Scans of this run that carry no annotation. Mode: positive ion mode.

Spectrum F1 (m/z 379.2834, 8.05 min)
40-100%: 337.2063 | 10-40%: 319.1950; 338.2089; 355.2163; 379.2831 | 0-10%: 320.1986; 337.1312; 339.2220

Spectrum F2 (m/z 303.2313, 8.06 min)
40-100%: 80.0500

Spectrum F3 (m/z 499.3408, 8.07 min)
40-100%: 499.3412 | 10-40%: 339.2244; 497.2770 | 0-10%: 337.2051; 340.2256; 357.2327; 395.2484; 441.2097; 481.3266; 497.3437

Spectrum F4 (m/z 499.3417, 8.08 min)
40-100%: 499.3420 | 10-40%: 339.2223 | 0-10%: 321.2147; 340.2255; 357.2350; 441.2149; 481.3312; 497.2773; 497.3270; 497.3563

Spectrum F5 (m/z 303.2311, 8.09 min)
40-100%: 80.0498

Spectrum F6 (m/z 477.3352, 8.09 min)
40-100%: 477.3352 | 0-10%: 165.0914; 177.0897; 251.0477; 307.1110; 308.1137; 337.2069; 363.1735; 474.3153; 475.3411

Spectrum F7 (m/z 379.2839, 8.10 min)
40-100%: 337.2058; 379.2848 | 10-40%: 319.1972; 338.2103; 355.2169 | 0-10%: 320.1973; 339.2205

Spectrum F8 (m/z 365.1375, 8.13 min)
40-100%: 337.2055; 365.1388 | 10-40%: 355.2169 | 0-10%: 105.0331; 243.1017; 319.1968; 320.2000; 321.2326; 338.2073; 347.1806

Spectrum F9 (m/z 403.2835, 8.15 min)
40-100%: 337.2060; 403.2833 | 10-40%: 163.0767; 339.2233; 355.2195 | 0-10%: 319.1945; 338.2153; 357.2281; 400.3084; 401.3099

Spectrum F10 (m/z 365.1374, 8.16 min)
40-100%: 337.2073; 365.1390 | 0-10%: 105.0343; 163.0750; 243.1014; 319.1969; 338.2111; 355.2128; 356.2191

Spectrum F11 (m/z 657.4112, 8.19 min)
40-100%: 265.1175; 657.4097 | 10-40%: 221.1273 | 0-10%: 266.1192; 337.2062; 415.2807; 654.4150; 655.4411

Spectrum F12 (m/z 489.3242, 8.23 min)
40-100%: 486.3636; 487.3637; 489.3232 | 0-10%: 240.9197; 485.3563; 487.2777

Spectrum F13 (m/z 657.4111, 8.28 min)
40-100%: 265.1163; 657.4097 | 10-40%: 221.1262 | 0-10%: 266.1211; 279.1325; 415.2860; 655.3968; 655.4850

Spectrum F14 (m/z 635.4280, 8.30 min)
40-100%: 243.1356; 635.4279 | 10-40%: 201.1243; 225.1261; 244.1375; 522.3443; 633.4146; 633.4714 | 0-10%: 130.0515; 593.4191

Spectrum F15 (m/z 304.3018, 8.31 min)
40-100%: 304.3027 | 10-40%: 80.0506

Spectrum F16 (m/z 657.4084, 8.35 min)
40-100%: 265.1173 | 10-40%: 221.1274; 655.3942; 657.4111 | 0-10%: 266.1200; 279.1325

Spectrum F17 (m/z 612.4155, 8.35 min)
40-100%: 612.4144 | 10-40%: 609.3290; 609.4161; 610.4247 | 0-10%: 269.0194; 279.2377; 595.4350; 598.4614; 609.9119; 610.3778

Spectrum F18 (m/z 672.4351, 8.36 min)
40-100%: 672.4370 | 10-40%: 265.1150; 279.1325; 281.0916; 283.2652; 337.1078; 669.4244; 669.4643; 670.4500 | 0-10%: 365.1460

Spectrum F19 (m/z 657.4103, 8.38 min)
40-100%: 265.1174 | 10-40%: 221.1275; 266.1203; 657.4105

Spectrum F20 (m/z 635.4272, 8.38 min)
40-100%: 243.1346; 305.2126; 375.2909; 635.4282 | 10-40%: 293.2127; 306.2158; 376.2938; 393.2999; 632.4459; 633.4703

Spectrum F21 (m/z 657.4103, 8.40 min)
40-100%: 265.1172 | 10-40%: 221.1275; 266.1204; 657.4092

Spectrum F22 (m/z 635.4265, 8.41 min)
40-100%: 243.1362; 305.2132; 375.2906; 635.4257 | 10-40%: 251.2020; 289.2172; 293.2126; 306.2154; 376.2929; 393.3013

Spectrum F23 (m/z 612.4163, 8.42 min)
40-100%: 612.4167 | 10-40%: 609.4056 | 0-10%: 240.2682; 331.2145; 597.4463; 609.3293; 609.9142; 610.3242; 610.3983; 610.4289

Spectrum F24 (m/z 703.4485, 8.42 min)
40-100%: 283.1274; 703.4521 | 10-40%: 701.4813 | 0-10%: 142.0486; 265.1180; 284.1282; 365.1339; 415.3187; 443.3188; 685.4446

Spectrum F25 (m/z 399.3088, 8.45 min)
40-100%: 399.3105 | 10-40%: 86.0967; 397.2921 | 0-10%: 132.0991; 337.1083

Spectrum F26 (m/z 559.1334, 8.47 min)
40-100%: 559.1320 | 10-40%: 233.0822 | 0-10%: 89.0602; 308.9103; 556.3728; 556.4349; 557.3624

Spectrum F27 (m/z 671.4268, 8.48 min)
40-100%: 671.4260 | 10-40%: 235.1416; 265.1172; 279.1335 | 0-10%: 221.1277; 280.1336; 337.1023; 627.4357; 668.4102; 669.4067

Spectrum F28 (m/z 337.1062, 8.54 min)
40-100%: 337.1056 | 0-10%: 335.1834

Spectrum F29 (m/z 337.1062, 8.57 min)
40-100%: 337.1060 | 0-10%: 335.1871

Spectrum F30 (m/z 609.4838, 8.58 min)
40-100%: 327.2287 | 10-40%: 328.2317; 607.3900; 607.4549 | 0-10%: 109.1027; 337.1075; 605.9022; 606.3515; 606.4077; 606.4471

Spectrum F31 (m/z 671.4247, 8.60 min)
40-100%: 279.1329; 671.4274 | 10-40%: 235.1429; 265.1157; 280.1360 | 0-10%: 415.2815; 669.4150

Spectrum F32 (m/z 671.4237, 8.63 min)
40-100%: 265.1169; 279.1331; 671.4265 | 10-40%: 235.1429; 280.1349 | 0-10%: 221.1273; 266.1197; 669.4089

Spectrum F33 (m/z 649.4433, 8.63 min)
40-100%: 337.1056 | 10-40%: 257.1502; 338.1090; 649.4410 | 0-10%: 243.1341; 305.2118; 319.2282; 375.2924; 389.3074; 647.4236

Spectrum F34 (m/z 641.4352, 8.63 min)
40-100%: 641.4378 | 10-40%: 639.4517 | 0-10%: 303.1477; 305.1572; 337.1067; 505.3260; 621.4429; 638.4269; 638.4947; 639.4047

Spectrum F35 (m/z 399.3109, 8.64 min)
40-100%: 399.3081 | 10-40%: 337.1077 | 0-10%: 109.1011

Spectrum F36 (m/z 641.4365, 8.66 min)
40-100%: 641.4391 | 10-40%: 639.4531 | 0-10%: 303.1400; 305.1593; 337.1041; 621.4454; 638.3901; 638.4437; 638.4839; 638.9226

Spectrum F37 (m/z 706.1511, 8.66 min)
40-100%: 365.1368; 706.1546 | 10-40%: 184.0757; 226.9529; 337.1079; 366.1424; 703.4610; 703.5004; 704.4622 | 0-10%: 644.0092

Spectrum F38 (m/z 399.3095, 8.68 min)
40-100%: 399.3098 | 0-10%: 109.1024; 337.1049; 397.2825; 397.3280

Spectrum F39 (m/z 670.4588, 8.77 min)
40-100%: 670.4573 | 10-40%: 265.1180 | 0-10%: 221.1312; 337.1076; 667.3917; 667.4404; 667.5109; 667.9609; 668.4510; 668.5169

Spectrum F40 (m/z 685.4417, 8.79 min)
40-100%: 265.1172; 685.4409 | 10-40%: 683.4394 | 0-10%: 221.1272; 266.1195; 294.1532; 349.1856; 443.3175; 681.9374; 682.4732

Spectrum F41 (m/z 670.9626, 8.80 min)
40-100%: 670.9602 | 0-10%: 265.1176; 411.3372; 667.4587; 667.5316; 668.4410; 668.5096; 668.9383; 669.0856; 669.4473

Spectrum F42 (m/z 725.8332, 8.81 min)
40-100%: 725.8323 | 10-40%: 723.4993 | 0-10%: 365.1390; 409.2669; 659.4225; 706.1569; 706.4794; 722.6157; 722.9832; 723.5514

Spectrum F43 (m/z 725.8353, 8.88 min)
40-100%: 725.8341 | 0-10%: 117.0916; 175.1339; 447.2991; 525.3533; 542.4929; 618.7656; 666.4843; 706.1575; 723.4984

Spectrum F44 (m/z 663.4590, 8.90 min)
40-100%: 243.1351; 333.2447; 403.3205 | 10-40%: 279.2334; 317.2475; 321.2451; 334.2480; 404.3249; 421.3337; 663.4624

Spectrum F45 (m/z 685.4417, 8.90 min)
40-100%: 265.1169 | 10-40%: 266.1205; 685.4453 | 0-10%: 221.1266

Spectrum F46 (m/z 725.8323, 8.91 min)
40-100%: 725.8342 | 0-10%: 337.1096; 409.2681; 438.2890; 467.3069; 496.3290; 661.4450; 706.4896; 722.6255; 723.5059

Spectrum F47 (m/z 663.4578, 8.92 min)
40-100%: 243.1351; 333.2434; 403.3223; 663.4579 | 10-40%: 201.1254; 279.2335; 317.2479; 334.2475; 404.3234; 421.3321

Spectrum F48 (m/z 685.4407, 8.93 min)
40-100%: 265.1167; 685.4413 | 10-40%: 221.1270; 266.1200

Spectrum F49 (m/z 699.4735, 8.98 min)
40-100%: 699.4778 | 0-10%: 117.0925; 184.0727; 226.9508; 279.1348; 661.4379; 696.4431; 697.4298; 697.4677; 697.9608

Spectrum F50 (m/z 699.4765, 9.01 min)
40-100%: 699.4782 | 0-10%: 226.9527; 235.1417; 279.1352; 311.2864; 337.1046; 389.2505; 696.9595; 697.4666; 697.9525

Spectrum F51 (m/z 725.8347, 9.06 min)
40-100%: 725.8351 | 0-10%: 438.2850; 467.3156; 661.4454; 677.2245; 679.4708; 722.4580; 723.1368; 723.4861; 723.6103

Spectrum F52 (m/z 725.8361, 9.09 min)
40-100%: 725.8356 | 0-10%: 438.2917; 447.2925; 467.3146; 496.3284; 661.4368; 706.1525; 706.4849; 722.4832; 723.4975

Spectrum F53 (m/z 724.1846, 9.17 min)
40-100%: 380.2512; 389.2452; 409.2707; 447.2943; 467.3116; 525.3543; 554.3798; 679.4538; 721.4791; 722.4888

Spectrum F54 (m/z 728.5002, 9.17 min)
40-100%: 725.4995; 725.8342; 726.1686 | 10-40%: 726.5021; 726.8377; 728.4996

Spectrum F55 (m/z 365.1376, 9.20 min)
40-100%: 365.1381 | 10-40%: 90.9756; 158.9653 | 0-10%: 226.9513; 243.1001; 300.8848

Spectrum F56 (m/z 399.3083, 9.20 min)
40-100%: 399.3092 | 0-10%: 397.2787

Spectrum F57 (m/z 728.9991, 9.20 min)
40-100%: 725.5004; 725.8339; 726.1702 | 10-40%: 726.5031; 726.8365; 729.0028 | 0-10%: 727.1751

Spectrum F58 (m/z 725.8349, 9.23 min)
40-100%: 725.8352 | 0-10%: 117.0917; 337.1027; 438.2882; 447.2937; 467.3112; 525.3499; 621.4230; 679.4609; 723.5001

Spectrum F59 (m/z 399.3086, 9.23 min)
40-100%: 399.3102 | 0-10%: 337.1071

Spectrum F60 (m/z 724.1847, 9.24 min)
40-100%: 117.0914; 337.1058; 380.2470; 389.2533 | 10-40%: 409.2694; 447.2999; 467.3129; 496.3350; 563.3782; 679.4595

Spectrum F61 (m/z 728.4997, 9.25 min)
40-100%: 725.4993; 725.8354; 726.1688; 728.5010 | 10-40%: 726.5023; 726.8358 | 0-10%: 337.1076

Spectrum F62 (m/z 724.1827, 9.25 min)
40-100%: 337.1043; 389.2534; 409.2669; 496.8322; 505.3330; 621.4195 | 10-40%: 380.2476; 525.3521; 721.4859; 722.4803

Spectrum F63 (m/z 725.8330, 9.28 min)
40-100%: 725.8331 | 0-10%: 337.1057; 380.2508; 409.2679; 438.2894; 447.2921; 496.3290; 525.3484; 679.4612; 723.4981

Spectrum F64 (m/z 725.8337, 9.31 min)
40-100%: 725.8346 | 0-10%: 380.2458; 389.2567; 438.2923; 438.7907; 447.2948; 496.3315; 496.8345; 525.3536; 723.5043

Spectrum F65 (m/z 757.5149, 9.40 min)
40-100%: 757.5211 | 0-10%: 226.9495; 337.1074; 365.1478; 721.4834; 725.8373; 726.1720; 754.5109; 754.5644; 755.5743

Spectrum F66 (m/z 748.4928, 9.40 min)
40-100%: 725.4994; 725.8329; 726.1676; 726.5046 | 10-40%: 726.8372 | 0-10%: 337.1081; 727.1710; 745.1686; 745.5369; 746.4786

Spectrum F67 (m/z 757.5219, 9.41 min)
40-100%: 757.5208 | 0-10%: 226.9546; 457.3148; 505.3371; 621.4166; 721.9838; 726.5086; 737.5028; 754.5424; 755.5580

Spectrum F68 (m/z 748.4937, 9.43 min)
40-100%: 725.4980; 725.8357; 726.1662 | 10-40%: 726.5028; 726.8389 | 0-10%: 727.1647; 727.5142; 744.8583; 745.1742; 745.5217

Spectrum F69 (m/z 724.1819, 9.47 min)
40-100%: 389.2529; 409.2672; 438.2912; 447.2932; 467.3117; 505.3339; 525.3523; 679.4600; 721.5198; 722.5223

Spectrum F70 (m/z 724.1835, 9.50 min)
40-100%: 447.2913; 467.3106; 496.3285; 721.5118; 722.5203 | 10-40%: 380.2508; 409.2660; 505.3355; 525.3526; 722.4739

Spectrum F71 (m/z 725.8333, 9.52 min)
40-100%: 725.8336 | 0-10%: 380.2458; 409.2681; 438.2913; 467.3089; 496.3345; 525.3503; 563.3763; 621.4147; 679.4667

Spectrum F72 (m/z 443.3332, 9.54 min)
40-100%: 443.3352 | 10-40%: 441.3202 | 0-10%: 240.9216; 333.1098

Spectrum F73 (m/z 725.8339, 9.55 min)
40-100%: 725.8339 | 0-10%: 380.2439; 409.2690; 438.2903; 447.2906; 467.3109; 496.3295; 505.3310; 525.3517; 621.4183

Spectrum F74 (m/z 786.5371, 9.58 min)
40-100%: 786.5432 | 0-10%: 365.1366; 420.8607; 466.8640; 534.8600; 540.7874; 563.3792; 783.5250; 783.5975; 784.5997

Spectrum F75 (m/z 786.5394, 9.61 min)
40-100%: 786.5408 | 0-10%: 117.0900; 186.1245; 330.8810; 365.1408; 389.2513; 447.2980; 783.5969; 784.2117; 784.5898

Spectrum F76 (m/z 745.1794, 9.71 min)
40-100%: 725.4985; 725.8331; 726.1685; 745.1772 | 10-40%: 726.5024 | 0-10%: 678.5969; 726.8411; 741.5776; 741.8226; 742.5697

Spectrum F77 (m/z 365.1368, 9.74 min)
40-100%: 90.9770; 158.9658; 365.1375 | 10-40%: 226.9526 | 0-10%: 161.0183; 184.8899

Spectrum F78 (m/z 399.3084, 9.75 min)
40-100%: 399.3089 | 0-10%: 129.9874; 337.1047

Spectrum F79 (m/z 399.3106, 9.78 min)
40-100%: 399.3091 | 0-10%: 129.9902; 337.1103; 397.2906

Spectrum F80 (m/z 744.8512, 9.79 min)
40-100%: 725.4982; 725.8326; 726.1671; 744.8455 | 10-40%: 726.5005; 726.8339; 741.5858 | 0-10%: 678.6041; 741.4828; 742.5961

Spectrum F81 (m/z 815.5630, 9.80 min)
40-100%: 815.5629 | 0-10%: 117.0907; 157.1064; 226.9517; 337.1049; 447.2951; 678.6052; 679.6052; 812.5316; 813.5906

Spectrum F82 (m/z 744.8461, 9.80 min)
40-100%: 725.4985; 725.8353; 726.1688; 744.8474 | 10-40%: 678.6008; 726.5054 | 0-10%: 679.6099; 726.8404; 741.1450; 741.5864

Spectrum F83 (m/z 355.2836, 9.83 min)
40-100%: 355.2826 | 10-40%: 90.9757 | 0-10%: 353.2328; 353.2664

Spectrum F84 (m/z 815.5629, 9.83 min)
40-100%: 815.5624 | 0-10%: 99.0812; 337.1060; 338.1102; 357.2826; 358.2834; 389.2516; 505.3300; 563.3712; 678.6080

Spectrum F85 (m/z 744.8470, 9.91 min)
40-100%: 744.8443 | 10-40%: 725.4990; 725.8322; 726.1672; 726.4991 | 0-10%: 226.9520; 496.3262; 678.5989; 726.8372; 741.5886

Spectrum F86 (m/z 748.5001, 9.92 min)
40-100%: 744.8456; 745.1805; 745.5158 | 10-40%: 725.4991; 725.8342; 726.1634; 726.5016; 745.8489; 746.1837 | 0-10%: 746.5177

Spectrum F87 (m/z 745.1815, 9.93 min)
40-100%: 745.1798 | 10-40%: 725.4977; 725.8336; 726.1661 | 0-10%: 226.9518; 678.5990; 726.5071; 741.5834; 741.8221; 742.5894

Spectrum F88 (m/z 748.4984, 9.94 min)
40-100%: 744.8450; 745.1807; 745.5158 | 10-40%: 725.4987; 725.8353; 726.1675; 745.8485; 746.1841 | 0-10%: 726.4968; 746.5098

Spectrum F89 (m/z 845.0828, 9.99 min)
40-100%: 845.0859 | 0-10%: 226.9538; 447.2993; 480.8253; 526.8245; 816.0694; 825.5776; 826.8203; 842.5879; 843.5773

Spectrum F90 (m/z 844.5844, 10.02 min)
40-100%: 844.5822 | 0-10%: 90.9790; 117.0911; 158.9682; 226.9512; 331.2089; 505.3375; 820.1960; 841.5637; 842.5840

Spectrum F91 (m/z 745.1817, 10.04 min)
40-100%: 745.1811 | 0-10%: 438.2879; 467.3104; 496.3328; 525.3571; 725.5031; 725.8372; 726.1669; 726.5074; 743.0159

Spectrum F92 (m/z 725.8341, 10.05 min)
40-100%: 725.8351 | 0-10%: 117.0937; 226.9524; 438.2867; 447.2937; 467.3098; 496.3384; 525.8491; 723.4717; 724.2447

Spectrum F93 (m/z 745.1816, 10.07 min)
40-100%: 745.1815 | 0-10%: 409.2700; 438.2906; 496.3328; 525.3487; 725.5012; 725.8343; 726.1667; 742.5143; 743.0165

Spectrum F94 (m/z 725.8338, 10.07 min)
40-100%: 725.8348 | 0-10%: 186.1247; 226.9540; 320.8679; 380.2474; 409.2669; 722.4827; 723.4616; 723.9733; 724.2532

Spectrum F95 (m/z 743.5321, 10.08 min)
40-100%: 438.2914; 725.5023; 725.8340; 741.8329 | 10-40%: 226.9520; 409.2693; 467.3108; 496.3286; 525.3521; 737.5031

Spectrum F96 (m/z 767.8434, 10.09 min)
40-100%: 744.8464; 745.1809; 745.5168; 745.8481 | 10-40%: 226.9519; 746.1899; 764.5317; 765.0283; 765.5174; 766.1768

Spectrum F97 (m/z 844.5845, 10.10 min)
40-100%: 844.5835 | 0-10%: 175.1337; 226.9528; 447.2959; 505.3390; 563.3807; 621.4174; 737.4916; 795.5369; 843.0750

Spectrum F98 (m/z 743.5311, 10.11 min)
40-100%: 409.2718; 438.2925; 467.3143; 496.3301; 525.3510; 725.4993; 725.8333 | 10-40%: 447.2923; 726.1665; 737.5026

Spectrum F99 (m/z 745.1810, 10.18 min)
40-100%: 745.1813 | 0-10%: 409.2662; 438.2890; 467.3088; 496.3311; 505.3360; 554.3754; 679.4612; 725.8290; 737.5030

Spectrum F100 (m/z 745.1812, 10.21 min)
40-100%: 745.1807 | 0-10%: 389.2539; 409.2697; 438.2907; 447.2924; 467.3095; 496.3332; 525.3531; 679.4587; 737.5027

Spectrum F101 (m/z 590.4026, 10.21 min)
40-100%: 590.4014 | 10-40%: 142.9396; 587.5525 | 0-10%: 80.9478; 129.9891; 158.9656; 216.9268; 226.9515; 322.8713; 588.5535

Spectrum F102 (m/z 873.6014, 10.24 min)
40-100%: 873.6028 | 0-10%: 115.0745; 175.1346; 226.9550; 233.1738; 563.3719; 737.4969; 738.5061; 870.5752; 871.5981

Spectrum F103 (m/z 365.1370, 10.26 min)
40-100%: 90.9769; 158.9653; 365.1366 | 10-40%: 226.9518 | 0-10%: 243.0908

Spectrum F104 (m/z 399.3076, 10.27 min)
40-100%: 399.3091 | 0-10%: 90.9765; 129.9885; 337.1028; 397.2950

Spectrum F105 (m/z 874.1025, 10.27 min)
40-100%: 874.1058 | 0-10%: 226.9525; 233.1753; 447.2925; 505.3317; 621.4185; 745.1780; 870.5795; 871.6196; 872.5939

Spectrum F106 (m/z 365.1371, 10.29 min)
40-100%: 90.9770; 158.9654; 365.1359 | 10-40%: 226.9521; 243.1019 | 0-10%: 161.0219; 363.2264

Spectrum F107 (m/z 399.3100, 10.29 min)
40-100%: 399.3091 | 0-10%: 90.9780; 129.9893; 396.4197; 397.2945

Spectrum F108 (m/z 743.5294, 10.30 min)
40-100%: 389.2513; 409.2669; 438.2874; 438.7940; 467.3093; 467.8112; 496.3337; 525.3511; 554.3741; 737.5060

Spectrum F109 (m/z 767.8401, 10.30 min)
40-100%: 744.8452; 745.1816; 745.5175; 745.8510 | 10-40%: 226.9526; 746.1823 | 0-10%: 746.5133; 764.5254; 764.8621; 765.5156

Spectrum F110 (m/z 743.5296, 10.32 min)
40-100%: 409.2685; 438.2898; 438.7936; 447.2924; 467.3098; 496.3331; 496.8286; 525.3511; 525.8513; 737.5045

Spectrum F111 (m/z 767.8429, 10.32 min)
40-100%: 744.8460; 745.1816; 745.5150 | 10-40%: 226.9515; 745.8490; 746.1848 | 0-10%: 746.5156; 764.1810; 764.5277; 764.8633

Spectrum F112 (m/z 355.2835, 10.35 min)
40-100%: 355.2831 | 10-40%: 90.9771 | 0-10%: 80.9498; 216.9256; 226.9525; 353.2211

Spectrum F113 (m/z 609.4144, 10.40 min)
40-100%: 609.4132 | 10-40%: 129.9894; 226.9534; 607.5283 | 0-10%: 132.9860; 158.9641; 200.9523; 265.9623; 337.1053; 590.4053

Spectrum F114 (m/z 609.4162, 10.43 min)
40-100%: 609.4147 | 0-10%: 90.9759; 132.9849; 158.9663; 226.9530; 265.9611; 268.9565; 471.3414; 606.4173; 607.5251

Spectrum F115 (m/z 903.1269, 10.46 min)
40-100%: 903.1263 | 0-10%: 117.0896; 157.1233; 158.9637; 175.1296; 226.9529; 362.9266; 430.9096; 745.1774; 901.6175

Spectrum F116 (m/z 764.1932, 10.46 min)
40-100%: 744.8452; 745.1802; 745.5159 | 10-40%: 226.9519; 745.8495; 746.1829; 764.1906 | 0-10%: 216.9244

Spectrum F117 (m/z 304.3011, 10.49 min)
40-100%: 304.3016 | 0-10%: 80.0473

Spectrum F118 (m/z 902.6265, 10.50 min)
40-100%: 902.6257 | 0-10%: 117.0913; 226.9526; 362.9219; 430.9101; 566.8943; 621.4153; 679.4609; 885.5979; 899.6340

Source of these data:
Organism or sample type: Homo sapiens
Mass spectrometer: impact
Run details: clinical group: healthy; method: C18 reverse phase, positive ESI, Bruker Maxis Impact; extract: methanol-water (1:1); material: feces
Study: SEED Grants - - Fecal
Keywords: GNPS, SEED Grants, Metabolomics, Fecal
MassIVE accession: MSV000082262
